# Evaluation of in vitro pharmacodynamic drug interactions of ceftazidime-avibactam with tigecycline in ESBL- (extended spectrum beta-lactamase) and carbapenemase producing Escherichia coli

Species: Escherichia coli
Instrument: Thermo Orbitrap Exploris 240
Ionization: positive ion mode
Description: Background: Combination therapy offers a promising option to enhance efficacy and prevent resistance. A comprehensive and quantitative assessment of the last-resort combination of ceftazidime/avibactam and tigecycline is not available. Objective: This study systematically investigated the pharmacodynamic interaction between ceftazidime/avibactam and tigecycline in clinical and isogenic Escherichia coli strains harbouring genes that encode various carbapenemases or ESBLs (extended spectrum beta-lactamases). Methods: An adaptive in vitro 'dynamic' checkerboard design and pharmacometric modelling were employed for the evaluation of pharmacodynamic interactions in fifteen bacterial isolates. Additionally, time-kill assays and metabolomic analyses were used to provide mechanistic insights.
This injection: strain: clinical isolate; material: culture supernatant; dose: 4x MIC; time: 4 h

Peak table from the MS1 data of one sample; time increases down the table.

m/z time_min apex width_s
259.092 7.56 2.2e6 6
555.133 7.56 1.2e6 5
458.109 7.56 1.1e6 7
371.040 7.56 8.3e5 5
593.089 7.56 7.9e5 5
517.177 7.56 7.1e5 5
62.060 7.56 6.7e5 7
477.022 7.56 6.0e5 6
335.004 7.57 4.9e6 6
382.137 7.57 4.8e6 5
372.960 7.57 1.7e6 6
420.093 7.57 1.1e6 5
87.044 7.59 1.3e6 6
104.071 7.60 3.7e6 7
122.924 7.60 9.6e5 7
379.007 7.60 7.4e5 7
608.280 7.60 5.3e5 6
435.271 7.62 6.5e6 6
407.265 7.62 5.9e6 6
281.101 7.62 4.2e6 5
239.154 7.62 1.5e6 4
400.201 7.62 1.3e6 4
445.221 7.62 1.2e6 6
473.227 7.62 1.0e6 6
439.243 7.62 6.4e5 6
292.117 7.63 2.5e6 4
164.092 7.63 1.0e6 4
254.161 7.63 9.4e5 4
244.213 7.63 8.6e5 6
329.030 7.63 8.1e5 7
278.197 7.63 7.3e5 3
146.081 7.63 5.5e5 5
265.035 7.65 1.5e6 5
433.219 7.66 7.9e5 6
338.171 7.66 6.0e5 6
404.169 7.68 1.4e6 4
411.237 7.68 1.1e6 4
225.171 7.68 8.2e5 4
327.018 7.68 6.9e5 6
593.342 7.68 6.1e5 4
397.221 7.68 5.4e5 4
313.163 7.68 5.3e5 5
233.149 7.69 5.8e6 6
289.062 7.69 5.7e6 4
275.208 7.69 4.6e6 22
509.212 7.69 2.7e6 4
328.127 7.69 1.5e6 6
592.248 7.69 1.1e6 4
521.248 7.69 8.8e5 4
284.100 7.69 7.2e5 4
216.207 7.69 6.3e5 4
144.102 7.69 5.9e5 11
425.179 7.69 5.5e5 5
454.302 7.71 2.2e6 11
303.202 7.71 2.0e6 6
500.355 7.71 1.4e6 6
555.386 7.71 1.4e6 12
427.255 7.71 1.3e6 5
214.126 7.71 1.1e6 5
190.053 7.71 8.2e5 5
233.095 7.71 8.1e5 5
226.118 7.71 5.9e5 6
273.088 7.71 5.3e5 5
571.265 7.73 1.4e6 6
447.245 7.73 1.1e6 6
471.256 7.73 9.0e5 7
74.060 7.73 7.8e5 15
434.192 7.73 6.8e5 5
589.366 7.73 5.8e5 8
382.197 7.74 7.1e6 6
554.293 7.74 1.4e6 11
373.208 7.74 6.6e5 6
201.123 7.76 2.1e6 6
290.171 7.76 1.7e6 12
462.198 7.76 1.3e6 6
215.127 7.76 8.8e5 5
740.392 7.76 6.3e5 11
225.098 7.77 5.4e6 7
173.128 7.77 3.1e6 6
143.081 7.77 1.1e6 8
155.081 7.77 5.7e5 5
400.208 7.79 2.5e6 8
336.159 7.79 1.5e6 8
199.108 7.79 1.4e6 6
277.085 7.79 1.2e6 6
173.092 7.79 1.0e6 6
300.203 7.79 9.4e5 6
120.081 7.80 2.4e6 25
272.197 7.80 2.2e6 10
259.153 7.80 8.2e5 6
116.073 7.80 6.4e5 18
150.058 7.82 6.6e6 31
405.213 7.82 3.5e6 14
246.145 7.82 1.2e6 6
452.190 7.82 8.5e5 6
304.187 7.82 6.0e5 5
570.324 7.83 3.9e6 8
359.265 7.83 2.7e6 15
133.032 7.83 1.5e6 13
364.198 7.83 1.4e6 6
721.387 7.83 6.9e5 13
341.182 7.85 2.6e6 6
90.055 7.85 1.4e6 13
303.202 7.85 1.1e6 6
424.208 7.85 6.6e5 6
271.153 7.85 6.5e5 5
230.150 7.86 2.8e6 6
302.171 7.86 1.9e6 5
227.655 7.86 7.4e5 20
483.292 7.88 6.1e6 9
222.076 7.88 2.9e6 5
778.408 7.88 9.4e5 13
412.182 7.88 7.8e5 6
123.084 7.88 5.8e5 67
428.214 7.89 3.4e6 6
260.160 7.89 7.9e5 5
409.172 7.89 7.8e5 6
148.097 7.89 5.9e5 7
462.198 7.91 1.2e6 6
440.214 7.91 5.9e5 7
546.313 7.92 1.0e6 7
213.160 7.92 9.4e5 6
719.418 7.92 8.5e5 5
74.060 7.92 7.3e5 7
398.169 7.92 5.8e5 7
90.055 7.94 1.4e6 9
143.118 7.94 9.6e5 6
253.118 7.96 5.7e6 5
253.102 7.96 9.9e5 6
352.154 7.96 5.7e5 13
277.118 7.97 4.0e6 6
129.102 7.97 2.7e6 5
879.456 7.97 1.5e6 10
598.330 7.97 1.1e6 10
320.181 7.97 8.2e5 9
378.170 7.97 5.8e5 5
424.208 7.99 2.5e6 4
535.251 7.99 2.0e6 6
674.350 7.99 7.6e5 9
157.097 7.99 6.9e5 5
434.192 7.99 6.5e5 5
447.245 7.99 6.5e5 4
72.081 8.00 5.5e6 4
344.181 8.00 5.3e6 10
217.082 8.00 4.8e6 5
187.102 8.00 2.6e6 4
187.112 8.00 1.9e6 6
187.113 8.00 1.7e6 6
187.115 8.00 1.3e6 4
187.142 8.00 8.9e5 5
187.072 8.00 8.5e5 6
385.219 8.00 6.7e5 6
187.117 8.00 5.7e5 6
385.124 8.02 3.5e6 5
341.134 8.02 2.0e6 4
339.119 8.02 5.4e5 4
338.050 8.03 9.6e5 11
340.047 8.05 7.6e5 11
285.047 8.05 6.6e5 11
711.069 8.05 5.8e5 10
74.060 8.06 1.0e6 10
713.066 8.06 6.6e5 11
173.128 8.08 1.4e6 5
72.081 8.09 4.2e6 6
292.129 8.09 6.8e5 10
148.097 8.09 5.8e5 6
291.170 8.11 5.9e5 12
182.048 8.11 5.6e5 5
305.134 8.12 5.6e6 6
277.085 8.12 4.1e6 8
258.108 8.12 1.2e6 7
229.118 8.12 8.0e5 9
359.265 8.14 9.9e5 6
265.154 8.14 9.4e5 13
241.155 8.14 8.9e5 12
239.139 8.14 8.1e5 12
424.208 8.14 6.3e5 7
279.170 8.14 6.0e5 13
247.111 8.14 5.9e5 13
257.149 8.15 3.0e6 11
146.081 8.15 1.4e6 7
185.092 8.15 1.1e6 7
197.128 8.15 7.5e5 10
127.050 8.15 6.0e5 10
281.149 8.15 5.3e5 9
356.218 8.15 5.3e5 8
269.161 8.17 6.9e6 6
86.096 8.17 6.8e6 10
72.081 8.17 6.6e6 6
186.124 8.17 6.6e6 5
251.106 8.17 4.5e6 5
174.087 8.17 3.5e6 6
130.050 8.17 3.3e6 9
357.213 8.17 3.1e6 10
230.150 8.17 2.8e6 7
249.090 8.17 2.4e6 5
401.287 8.17 1.7e6 6
213.087 8.17 1.7e6 6
336.159 8.17 1.5e6 4
267.108 8.17 1.5e6 6
148.060 8.17 1.4e6 7
169.097 8.17 1.3e6 6
400.208 8.17 1.3e6 6
531.277 8.17 1.1e6 6
267.101 8.17 1.1e6 14
320.181 8.17 1.0e6 6
199.108 8.17 1.0e6 8
211.144 8.17 9.6e5 11
462.198 8.17 9.5e5 5
225.123 8.17 8.5e5 11
527.282 8.17 8.4e5 6
227.139 8.17 7.5e5 12
582.287 8.17 7.4e5 5
447.245 8.17 7.3e5 6
322.139 8.17 7.1e5 6
434.192 8.17 6.5e5 5
207.080 8.17 5.9e5 6
485.271 8.17 5.3e5 5
410.203 8.19 9.8e5 3
291.134 8.19 8.0e5 11
291.097 8.19 7.7e5 3
102.055 8.19 7.1e5 10
435.271 8.19 6.6e5 5
387.271 8.19 5.8e5 4
171.076 8.19 5.3e5 7
283.126 8.20 4.0e6 4
211.107 8.20 6.4e5 8
82.945 8.22 5.0e6 8
299.960 8.22 1.6e6 4
242.938 8.22 1.3e6 3
279.131 8.22 1.2e6 4
233.087 8.22 9.1e5 3
265.116 8.22 8.6e5 3
297.189 8.22 6.8e5 3
423.269 8.22 6.5e5 4
174.014 8.23 6.2e6 4
162.998 8.23 3.4e6 4
184.980 8.23 2.7e6 5
263.098 8.23 9.7e5 6
445.963 8.23 7.8e5 5
377.976 8.23 5.9e5 5
320.954 8.23 5.5e5 4
556.859 8.25 6.0e6 7
352.897 8.25 5.8e6 8
692.834 8.25 3.7e6 7
760.821 8.25 2.6e6 7
546.831 8.25 2.3e6 9
614.818 8.25 2.1e6 8
828.808 8.25 1.7e6 7
750.792 8.25 1.2e6 8
694.830 8.25 1.1e6 7
818.780 8.25 1.0e6 7
762.818 8.25 9.6e5 6
752.789 8.25 8.1e5 7
284.910 8.25 7.7e5 10
210.050 8.25 6.2e5 9
298.025 8.25 6.1e5 7
634.875 8.26 6.4e6 6
624.847 8.26 5.3e6 7
702.863 8.26 4.7e6 6
160.034 8.26 3.5e6 9
770.850 8.26 2.8e6 6
294.939 8.26 2.6e6 7
176.066 8.26 1.9e6 8
838.837 8.26 1.7e6 6
296.009 8.26 1.3e6 7
896.796 8.26 6.9e5 6
134.019 8.26 6.6e5 8
820.777 8.28 6.0e5 7
162.050 8.29 1.3e6 8
312.041 8.29 6.5e5 7
226.957 8.29 6.4e5 7
682.805 8.31 1.7e6 8
395.078 8.31 1.6e6 6
616.815 8.31 1.3e6 8
684.802 8.31 1.1e6 8
463.065 8.31 1.0e6 5
531.052 8.31 6.7e5 6
122.081 8.32 6.7e6 6
478.843 8.32 2.6e6 10
327.090 8.32 2.0e6 8
548.827 8.32 1.4e6 9
674.773 8.32 8.0e5 9
742.760 8.32 6.4e5 5
740.764 8.32 6.2e5 9
410.856 8.34 4.4e6 11
261.144 8.34 2.2e6 6
342.869 8.34 1.8e6 7
536.802 8.34 1.6e6 6
538.799 8.34 1.4e6 6
344.866 8.34 1.2e6 7
606.786 8.34 1.2e6 6
604.789 8.34 1.0e6 6
672.776 8.34 8.7e5 9
662.747 8.34 6.2e5 6
385.049 8.34 6.0e5 6
400.827 8.35 2.3e6 7
402.824 8.35 2.3e6 7
468.815 8.35 1.4e6 7
470.812 8.35 1.4e6 7
460.783 8.35 1.2e6 7
528.770 8.35 1.1e6 6
458.786 8.35 8.7e5 6
596.757 8.35 8.2e5 6
423.269 8.35 7.9e5 6
445.251 8.35 7.7e5 5
586.728 8.35 6.8e5 6
594.760 8.35 6.6e5 6
664.744 8.35 6.2e5 6
654.716 8.35 5.7e5 6
82.945 8.37 6.3e6 7
166.086 8.37 2.5e6 7
206.894 8.37 2.4e6 7
392.795 8.37 1.7e6 7
208.891 8.37 1.7e6 7
390.798 8.37 1.3e6 7
450.754 8.37 9.6e5 6
324.808 8.37 8.9e5 7
332.840 8.37 8.7e5 6
518.741 8.37 8.4e5 7
198.862 8.37 8.3e5 7
394.792 8.37 8.2e5 7
382.767 8.37 8.1e5 6
526.773 8.37 7.4e5 6
334.837 8.37 7.3e5 7
322.811 8.37 6.9e5 7
508.712 8.37 6.8e5 6
479.235 8.37 6.5e5 6
452.751 8.37 6.5e5 6
520.738 8.37 6.3e5 7
448.757 8.37 6.1e5 7
462.780 8.37 5.9e5 7
576.700 8.37 5.8e5 7
644.687 8.37 5.6e5 5
430.696 8.39 1.0e6 7
314.779 8.39 1.0e6 7
432.693 8.39 9.9e5 7
256.821 8.39 9.6e5 7
440.725 8.39 8.6e5 6
442.722 8.39 8.1e5 6
196.865 8.39 7.9e5 7
254.824 8.39 7.9e5 7
316.776 8.39 6.9e5 7
72.081 8.40 3.2e6 9
312.782 8.40 6.0e5 7
230.150 8.43 3.0e6 12
263.098 8.46 2.1e6 8
164.920 8.46 1.5e6 12
242.150 8.46 8.0e5 9
435.271 8.46 7.9e5 8
321.056 8.46 5.5e5 7
313.125 8.48 1.2e6 7
331.085 8.48 5.4e5 8
72.081 8.49 4.4e6 6
291.093 8.49 6.8e5 6
297.189 8.49 5.5e5 7
320.119 8.51 8.6e5 12
261.046 8.51 7.5e5 5
166.086 8.53 5.6e6 9
379.195 8.53 2.0e6 6
219.072 8.53 8.7e5 6
142.938 8.53 6.9e5 17
401.177 8.53 6.4e5 7
118.086 8.54 6.6e6 9
129.102 8.54 5.7e5 8
276.155 8.56 2.8e6 7
173.128 8.56 9.5e5 7
305.108 8.56 9.4e5 6
400.208 8.56 7.0e5 5
351.166 8.56 6.2e5 7
72.081 8.57 5.4e6 5
298.137 8.57 2.4e6 8
403.176 8.57 9.5e5 8
489.255 8.57 6.2e5 11
194.102 8.57 5.7e5 8
373.148 8.57 5.3e5 7
166.086 8.59 5.5e6 4
289.091 8.59 9.3e5 11
287.103 8.59 6.4e5 4
364.198 8.59 5.3e5 7
221.003 8.60 7.0e5 8
241.116 8.60 5.4e5 5
458.333 8.62 8.8e5 10
166.086 8.63 6.3e6 6
228.171 8.63 6.7e5 32
703.338 8.63 6.1e5 10
317.182 8.63 5.7e5 7
295.129 8.65 7.0e6 6
317.111 8.65 1.2e6 6
244.137 8.65 9.7e5 10
197.128 8.65 6.4e5 10
188.111 8.66 6.3e6 6
681.356 8.66 5.6e5 9
459.256 8.68 1.0e6 13
277.118 8.68 6.9e5 6
213.123 8.68 5.3e5 42
460.313 8.69 8.4e5 22
150.058 8.71 4.1e6 27
269.151 8.71 1.1e6 16
133.105 8.71 8.9e5 34
